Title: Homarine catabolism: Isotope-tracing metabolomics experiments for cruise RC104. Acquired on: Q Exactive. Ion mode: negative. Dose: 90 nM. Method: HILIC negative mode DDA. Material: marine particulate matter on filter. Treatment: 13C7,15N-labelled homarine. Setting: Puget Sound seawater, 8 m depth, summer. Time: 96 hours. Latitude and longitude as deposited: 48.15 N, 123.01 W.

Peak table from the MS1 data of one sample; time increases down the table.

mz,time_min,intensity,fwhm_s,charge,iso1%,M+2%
157.0147,12.67,9.6e4,80,-,-,-
61.0167,12.67,9.4e4,11,-,-,-
182.0578,12.67,7.7e4,32,-,-,-
161.0444,12.67,5.9e4,59,-,-,-
134.0460,12.67,4.1e4,21,-,-,-
202.0726,12.67,1.4e4,14,-,-,-
186.0776,12.69,3.5e4,10,-,-,-
138.0661,12.69,2.8e4,16,-,-,-
149.0457,12.69,2.0e4,18,-,-,-
119.0238,12.69,1.6e4,14,-,-,-
120.0190,12.69,1.6e4,12,-,-,-
110.0427,12.69,1.5e4,44,-,-,-
133.0324,12.72,4.4e4,8,-,-,-
154.0110,12.72,4.0e4,28,-,-,-
92.9742,12.74,1.6e4,92,-,-,-
138.9132,12.74,1.4e4,22,-,-,-
78.9577,12.76,6.5e4,73,-,-,-
300.0485,12.76,3.3e4,38,-,-,-
212.1323,12.76,2.8e4,11,-,-,-
226.9633,12.76,1.8e4,39,-,-,-
199.1694,12.76,1.6e4,55,-,-,-
65.9972,12.78,2.6e4,13,-,-,-
192.9875,12.80,2.1e4,34,-,-,-
173.9766,12.80,1.5e4,11,-,-,-
665.2140,12.83,6.1e4,25,1,28,-
230.0000,12.83,2.7e4,29,-,-,-
198.0528,12.83,1.6e4,12,-,-,-
187.9868,12.85,4.4e4,33,-,-,-
323.0282,12.85,3.4e4,39,-,-,-
61.0164,12.86,8.1e4,6,-,-,-
174.0067,12.86,2.1e4,24,-,-,-
136.8616,12.86,1.8e4,8,-,-,-
61.1149,12.89,7.8e4,6,-,-,-
211.2787,12.89,3.6e4,8,-,-,-
212.0171,12.89,3.2e4,38,-,-,-
184.9932,12.89,1.7e4,13,-,-,-
239.1395,12.89,1.4e4,22,-,-,-
214.0807,12.91,1.1e5,9,-,-,-
437.1142,12.91,2.2e4,19,-,-,-
451.1218,12.93,1.4e4,17,-,-,-
96.9760,12.95,4.3e4,7,-,-,-
606.0734,12.95,3.6e4,28,-,-,-
207.9551,12.95,2.3e4,34,-,-,-
145.0507,12.97,1.1e5,5,-,-,-
205.9598,12.97,4.2e4,30,-,-,-
146.0348,12.97,2.4e4,17,-,-,-
161.0821,12.97,2.3e4,11,-,-,-
135.0551,12.97,2.2e4,17,-,-,-
192.9749,12.97,2.1e4,21,-,-,-
190.0724,12.97,1.8e4,26,-,-,-
202.0726,12.97,1.7e4,25,-,-,-
127.0501,12.97,1.6e4,32,-,-,-
212.2360,12.99,4.7e4,11,-,-,-
133.0324,12.99,3.3e4,9,-,-,-
136.8619,12.99,2.2e4,20,-,-,-
275.1246,12.99,1.8e4,18,-,-,-
230.0664,12.99,1.8e4,23,-,-,-
118.0213,12.99,1.5e4,25,-,-,-
157.0146,13.01,9.2e4,7,-,-,-
61.1149,13.01,8.4e4,21,-,-,-
211.2786,13.01,4.2e4,13,-,-,-
129.0908,13.01,2.5e4,91,-,-,-
212.0018,13.01,1.9e4,19,-,-,-
157.0103,13.01,1.5e4,26,-,-,-
106.9423,13.01,1.5e4,28,-,-,-
827.2663,13.01,1.5e4,25,-,-,-
399.0456,13.03,6.9e4,21,-,-,-
94.9629,13.03,5.3e4,40,-,-,-
121.0281,13.03,4.5e4,12,-,-,-
258.0379,13.03,2.2e4,12,-,-,-
245.9777,13.03,2.1e4,38,-,-,-
302.5329,13.03,1.6e4,16,-,-,-
166.9269,13.03,1.6e4,44,-,-,-
205.0347,13.03,1.6e4,22,-,-,-
145.0507,13.04,8.8e4,9,-,-,-
211.9114,13.04,5.1e4,14,-,-,-
199.0186,13.04,3.9e4,10,-,-,-
73.0281,13.04,3.5e4,45,-,-,-
210.9856,13.07,3.6e4,27,-,-,-
105.9881,13.07,1.5e4,57,-,-,-
114.0546,13.07,1.5e4,21,-,-,-
172.9758,13.09,4.0e4,35,-,-,-
221.1539,13.09,1.7e4,42,-,-,-
302.0247,13.11,4.4e4,17,-,-,-
248.9727,13.11,1.8e4,39,-,-,-
135.0346,13.11,1.6e4,13,-,-,-
421.0747,13.13,3.7e4,20,-,-,-
61.0255,13.13,2.1e4,21,-,-,-
94.9628,13.15,5.2e4,11,-,-,-
177.0394,13.15,2.1e4,18,-,-,-
109.0757,13.19,1.9e4,12,-,-,-
96.9760,13.21,5.3e4,12,-,-,-
121.0393,13.21,2.6e4,15,-,-,-
156.9383,13.21,1.5e4,23,-,-,-
145.0508,13.23,1.0e5,11,-,-,-
68.0128,13.23,8.2e4,5,-,-,-
65.0132,13.23,7.6e4,7,-,-,-
122.0347,13.23,6.3e4,16,-,-,-
107.0237,13.23,5.9e4,6,-,-,-
125.0344,13.23,3.8e4,10,-,-,-
138.0297,13.23,2.3e4,5,-,-,-
212.0255,13.23,1.6e4,24,-,-,-
140.0453,13.23,1.6e4,17,-,-,-
116.0190,13.23,1.5e4,16,-,-,-
273.1566,13.25,2.2e4,17,-,-,-
115.0751,13.27,7.7e4,91,-,-,-
174.9401,13.27,3.3e4,27,-,-,-
191.0188,13.27,1.6e4,22,-,-,-
117.0907,13.27,1.6e4,33,-,-,-
168.9897,13.27,1.5e4,23,-,-,-
301.1626,13.30,3.4e4,17,-,-,-
61.1152,13.32,4.2e4,10,-,-,-
61.0021,13.32,1.7e4,42,-,-,-
171.1380,13.32,1.7e4,45,-,-,-
322.0441,13.32,1.6e4,20,-,-,-
206.1622,13.32,1.5e4,53,-,-,-
212.2382,13.35,2.6e4,29,-,-,-
258.9438,13.35,1.5e4,10,-,-,-
94.9916,13.38,3.2e4,44,-,-,-
229.0113,13.38,3.0e4,33,-,-,-
161.0081,13.40,1.5e4,25,-,-,-
259.1407,13.41,3.4e4,19,-,-,-
154.0862,13.41,1.4e4,68,-,-,-
115.0023,13.44,8.0e4,26,-,-,-
175.0238,13.44,3.3e4,25,-,-,-
228.0693,13.44,2.6e4,12,-,-,-
136.8619,13.44,2.4e4,17,-,-,-
157.0105,13.44,1.4e4,16,-,-,-
190.9740,13.46,8.4e4,79,-,-,-
118.0397,13.46,7.0e4,24,-,-,-
130.0398,13.46,6.8e4,23,-,-,-
121.0282,13.46,6.3e4,32,-,-,-
177.0772,13.46,3.1e4,17,-,-,-
161.0452,13.46,2.1e4,13,-,-,-
118.0033,13.46,2.1e4,24,-,-,-
82.0046,13.46,1.7e4,22,-,-,-
210.0776,13.46,1.6e4,16,-,-,-
110.0346,13.48,6.0e4,22,-,-,-
90.0084,13.48,4.2e4,11,-,-,-
61.0360,13.48,3.8e4,18,-,-,-
108.0189,13.48,3.8e4,36,-,-,-
161.0822,13.48,2.4e4,10,-,-,-
173.0823,13.48,2.3e4,30,-,-,-
135.0551,13.48,2.3e4,21,-,-,-
181.0132,13.48,1.7e4,22,-,-,-
302.1465,13.48,1.6e4,14,-,-,-
211.7862,13.48,1.4e4,10,-,-,-
122.0347,13.50,9.3e4,12,-,-,-
65.0132,13.50,9.0e4,12,-,-,-
107.0237,13.50,7.4e4,12,-,-,-
86.0234,13.50,6.4e4,23,-,-,-
171.0665,13.50,6.3e4,24,-,-,-
157.0509,13.50,6.1e4,15,-,-,-
121.0394,13.50,5.0e4,11,-,-,-
159.0665,13.50,4.6e4,23,-,-,-
162.0662,13.50,4.4e4,27,-,-,-
144.0555,13.50,3.5e4,24,-,-,-
137.0343,13.50,3.3e4,8,-,-,-
283.6357,13.50,3.1e4,160,-,-,-
134.0163,13.50,3.1e4,31,-,-,-
65.9972,13.50,2.9e4,9,-,-,-
113.0343,13.50,2.6e4,10,-,-,-
146.0347,13.50,2.5e4,11,-,-,-
152.0454,13.50,2.4e4,9,-,-,-
94.0033,13.50,2.0e4,21,-,-,-
140.0453,13.50,1.9e4,9,-,-,-
94.0285,13.50,1.8e4,31,-,-,-
119.0601,13.50,1.8e4,14,-,-,-
69.0081,13.50,1.7e4,15,-,-,-
127.0500,13.50,1.7e4,18,-,-,-
99.0074,13.50,1.7e4,34,-,-,-
84.0190,13.50,1.6e4,30,-,-,-
138.0297,13.50,1.6e4,36,-,-,-
82.0284,13.52,1.0e5,20,-,-,-
68.0128,13.52,9.8e4,9,-,-,-
134.0347,13.52,9.7e4,23,-,-,-
82.0397,13.52,9.6e4,24,-,-,-
163.0615,13.52,8.4e4,23,-,-,-
131.0350,13.52,8.2e4,18,-,-,-
111.0550,13.52,6.7e4,17,-,-,-
107.0430,13.52,6.2e4,23,-,-,-
98.0233,13.52,6.1e4,78,-,-,-
95.0237,13.52,6.0e4,21,-,-,-
97.0393,13.52,5.7e4,22,-,-,-
99.0186,13.52,5.2e4,40,-,-,-
138.0660,13.52,4.9e4,13,-,-,-
147.0664,13.52,4.6e4,21,-,-,-
66.0084,13.52,4.6e4,6,-,-,-
111.0186,13.52,4.4e4,21,-,-,-
175.0615,13.52,4.2e4,30,-,-,-
108.0553,13.52,4.1e4,11,-,-,-
125.0343,13.52,3.4e4,24,-,-,-
120.0190,13.52,2.3e4,11,-,-,-
76.9867,13.52,2.3e4,12,-,-,-
166.0611,13.52,2.2e4,8,-,-,-
134.0711,13.52,2.2e4,11,-,-,-
150.0297,13.52,2.1e4,17,-,-,-
98.0346,13.52,2.1e4,9,-,-,-
123.0187,13.52,2.1e4,15,-,-,-
164.0455,13.52,1.9e4,32,-,-,-
104.0240,13.52,1.7e4,6,-,-,-
156.0555,13.52,1.7e4,20,-,-,-
184.0619,13.52,1.7e4,16,-,-,-
138.9132,13.52,1.7e4,43,-,-,-
72.9917,13.52,1.6e4,13,-,-,-
174.0662,13.52,1.6e4,21,-,-,-
146.0963,13.52,1.5e4,29,-,-,-
132.0190,13.52,1.5e4,47,-,-,-
164.0818,13.52,1.4e4,18,-,-,-
160.0617,13.52,1.4e4,13,-,-,-
137.0456,13.52,1.3e4,15,-,-,-
208.9491,13.54,3.0e4,66,-,-,-
503.1612,13.54,2.5e4,18,-,-,-
238.9481,13.54,2.3e4,56,-,-,-
215.0819,13.56,2.4e4,44,-,-,-
110.0234,13.56,2.2e4,25,-,-,-
221.1538,13.56,2.2e4,30,-,-,-
163.0237,13.56,1.8e4,30,-,-,-
157.0107,13.56,1.5e4,16,-,-,-
107.0366,13.56,1.4e4,15,-,-,-
211.2783,13.58,6.5e4,13,-,-,-
212.8743,13.58,6.2e4,13,-,-,-
132.8666,13.58,5.1e4,33,-,-,-
125.8990,13.58,1.8e4,41,-,-,-
61.0257,13.58,1.8e4,13,-,-,-
116.9582,13.58,1.5e4,54,-,-,-
116.0190,13.58,1.3e4,40,-,-,-
158.0071,13.59,6.9e4,160,-,-,-
212.2378,13.59,5.3e4,3,-,-,-
143.1065,13.59,3.3e4,28,-,-,-
76.0026,13.59,1.8e4,11,-,-,-
142.9797,13.59,1.5e4,28,-,-,-
156.9420,13.62,9.5e4,93,-,-,-
92.9660,13.62,1.9e4,143,-,-,-
172.0086,13.62,1.6e4,13,-,-,-
264.9425,13.62,1.4e4,20,-,-,-
212.0183,13.64,3.2e4,17,-,-,-
256.9462,13.64,2.4e4,70,-,-,-
187.0615,13.64,2.1e4,23,-,-,-
96.0553,13.66,3.0e4,26,-,-,-
94.9124,13.66,2.8e4,24,-,-,-
165.0771,13.66,1.8e4,30,-,-,-
105.9880,13.66,1.6e4,12,-,-,-
192.9715,13.68,3.7e4,73,-,-,-
212.0251,13.68,1.9e4,49,-,-,-
87.0186,13.68,1.6e4,68,-,-,-
256.8901,13.68,1.6e4,37,-,-,-
96.9760,13.71,4.4e4,18,-,-,-
212.1306,13.71,4.1e4,111,-,-,-
149.9615,13.71,3.7e4,84,-,-,-
207.0138,13.71,3.5e4,27,-,-,-
248.9727,13.71,1.6e4,37,-,-,-
179.0550,13.72,7.8e4,14,-,-,-
289.0326,13.72,3.9e4,36,-,-,-
228.9835,13.72,1.7e4,26,-,-,-
145.0508,13.74,8.6e4,5,-,-,-
131.0350,13.74,5.6e4,7,-,-,-
123.9007,13.74,5.1e4,83,-,-,-
139.0501,13.74,1.8e4,25,-,-,-
124.0156,13.76,3.7e4,52,-,-,-
100.0390,13.76,2.4e4,76,-,-,-
161.0448,13.76,2.0e4,25,-,-,-
61.9979,13.78,3.1e4,22,-,-,-
565.0469,13.80,3.5e4,20,-,-,-
101.0342,13.80,2.2e4,41,-,-,-
141.9651,13.80,2.1e4,26,-,-,-
117.0907,13.80,1.8e4,27,-,-,-
241.9228,13.80,1.6e4,5,-,-,-
71.0125,13.80,1.5e4,8,-,-,-
157.0102,13.80,1.4e4,10,-,-,-
186.0249,13.80,1.4e4,69,-,-,-
61.1149,13.83,8.4e4,10,-,-,-
157.1223,13.83,4.0e4,161,-,-,-
222.9292,13.83,4.0e4,67,-,-,-
284.2672,13.83,1.7e4,72,-,-,-
211.2790,13.85,4.4e4,13,-,-,-
188.9534,13.85,4.0e4,64,-,-,-
253.9021,13.85,1.6e4,43,-,-,-
193.9721,13.85,1.5e4,28,-,-,-
61.0254,13.85,1.4e4,21,-,-,-
61.0361,13.87,3.7e4,20,-,-,-
100.0026,13.87,2.0e4,14,-,-,-
99.9244,13.87,1.4e4,20,-,-,-
61.0166,13.89,7.6e4,7,-,-,-
214.9329,13.89,3.0e4,46,-,-,-
207.9523,13.89,2.5e4,56,-,-,-
84.0190,13.89,1.4e4,14,-,-,-
191.9747,13.92,3.3e4,43,-,-,-
241.0112,13.92,3.2e4,20,-,-,-
121.0281,13.92,3.2e4,11,-,-,-
198.9553,13.92,2.7e4,64,-,-,-
174.9733,13.92,2.4e4,35,-,-,-
93.0163,13.92,1.8e4,61,-,-,-
199.1694,13.92,1.4e4,24,-,-,-
150.9583,13.94,4.3e4,69,-,-,-
96.9760,13.94,4.3e4,5,-,-,-
92.0492,13.94,4.0e4,123,-,-,-
190.9178,13.94,3.5e4,88,-,-,-
212.1224,13.94,1.8e4,84,-,-,-
100.9842,13.95,1.1e5,160,-,-,-
145.0507,13.95,8.9e4,6,-,-,-
94.0033,13.95,1.4e4,14,-,-,-
122.9662,13.95,1.4e4,80,-,-,-
172.9758,13.99,6.3e4,58,-,-,-
180.9571,13.99,3.2e4,67,-,-,-
280.9050,13.99,1.9e4,57,-,-,-
184.0618,13.99,1.6e4,18,-,-,-
272.9238,14.04,3.5e4,56,-,-,-
362.0504,14.04,1.4e4,17,-,-,-
173.9766,14.06,1.7e4,64,-,-,-
165.0771,14.06,1.5e4,14,-,-,-
156.9383,14.06,1.4e4,38,-,-,-
121.0282,14.08,3.0e4,13,-,-,-
135.9814,14.08,1.7e4,20,-,-,-
61.0166,14.10,9.1e4,8,-,-,-
93.0080,14.10,4.6e4,10,-,-,-
189.0772,14.10,3.8e4,11,-,-,-
116.0241,14.10,3.2e4,18,-,-,-
146.0711,14.10,2.9e4,16,-,-,-
161.0456,14.10,2.7e4,9,-,-,-
187.0616,14.10,2.6e4,18,-,-,-
202.0726,14.10,2.3e4,15,-,-,-
142.9619,14.10,2.2e4,78,-,-,-
161.0821,14.10,2.1e4,13,-,-,-
89.0131,14.10,1.9e4,13,-,-,-
164.0454,14.10,1.7e4,15,-,-,-
135.0300,14.10,1.6e4,8,-,-,-
119.0601,14.10,1.5e4,19,-,-,-
108.0383,14.10,1.4e4,12,-,-,-
132.8666,14.15,5.5e4,14,-,-,-
172.9758,14.15,5.1e4,7,-,-,-
164.9383,14.15,3.0e4,98,-,-,-
142.9160,14.15,1.5e4,23,-,-,-
157.0103,14.15,1.4e4,10,-,-,-
114.9849,14.15,1.3e4,25,-,-,-
206.9516,14.17,9.3e4,73,-,-,-
94.9628,14.17,5.3e4,61,-,-,-
108.0553,14.17,1.8e4,40,-,-,-
222.9141,14.17,1.6e4,35,-,-,-
270.0653,14.17,1.5e4,9,-,-,-
216.0882,14.17,1.3e4,16,-,-,-
61.1149,14.18,7.6e4,15,-,-,-
214.9330,14.18,3.2e4,15,-,-,-
230.9666,14.18,1.7e4,34,-,-,-
110.0427,14.18,1.5e4,24,-,-,-
108.0189,14.20,3.4e4,14,-,-,-
65.9972,14.20,3.0e4,5,-,-,-
154.0862,14.20,1.4e4,10,-,-,-
210.9073,14.22,6.4e4,6,-,-,-
194.9296,14.22,5.8e4,4,-,-,-
211.9116,14.22,4.4e4,6,-,-,-
176.9315,14.22,3.7e4,5,-,-,-
80.9154,14.25,5.4e4,5,-,-,-
216.9804,14.29,7.1e4,6,-,-,-
61.9979,14.29,5.0e4,3,-,-,-
138.9694,14.33,1.1e5,6,-,-,-
74.0234,14.33,1.1e5,6,-,-,-
157.0147,14.36,1.1e5,79,-,-,-
123.6912,14.70,9.9e4,4,-,-,-
205.1591,14.78,1.1e5,14,-,-,-
283.2639,14.80,9.6e4,18,-,-,-
154.9645,14.80,9.0e4,10,-,-,-
123.6917,14.85,5.4e4,11,-,-,-
131.0351,14.86,8.2e4,7,-,-,-
76.9687,14.86,7.5e4,124,-,-,-
95.9789,14.86,6.6e4,13,-,-,-
154.9124,14.86,5.1e4,13,-,-,-
123.6692,14.86,4.6e4,12,-,-,-
457.8888,14.89,4.7e4,9,-,-,-
212.2365,14.89,4.4e4,12,-,-,-
97.0392,14.94,7.6e4,9,-,-,-
234.8697,14.94,4.9e4,4,-,-,-
85.0282,14.94,3.6e4,27,-,-,-
211.2786,14.96,5.7e4,9,-,-,-
170.8828,14.97,3.4e4,9,-,-,-
212.0170,14.97,3.3e4,38,-,-,-
131.0350,15.03,4.1e4,6,-,-,-
89.0230,15.04,3.6e4,11,-,-,-
132.8666,15.04,2.9e4,16,-,-,-
211.2784,15.06,4.5e4,15,-,-,-
96.9451,15.06,2.8e4,6,-,-,-
128.0341,15.07,3.3e4,27,-,-,-
129.0181,15.07,2.3e4,16,-,-,-
336.8459,15.07,2.2e4,33,-,-,-
156.9383,15.09,1.4e4,9,-,-,-
61.0166,15.11,8.9e4,8,-,-,-
352.8109,15.11,2.8e4,8,-,-,-
161.0458,15.11,2.4e4,25,-,-,-
115.0024,15.11,2.0e4,20,-,-,-
156.9095,15.11,1.9e4,10,-,-,-
212.0547,15.13,9.0e4,12,-,-,-
96.9413,15.13,7.1e4,6,-,-,-
131.0351,15.13,6.8e4,7,-,-,-
65.9972,15.13,6.1e4,10,-,-,-
118.0398,15.13,5.9e4,15,-,-,-
108.0190,15.13,5.5e4,12,-,-,-
93.0081,15.13,4.9e4,10,-,-,-
187.0617,15.13,3.7e4,7,-,-,-
137.0345,15.13,3.7e4,19,-,-,-
90.0084,15.13,3.3e4,14,-,-,-
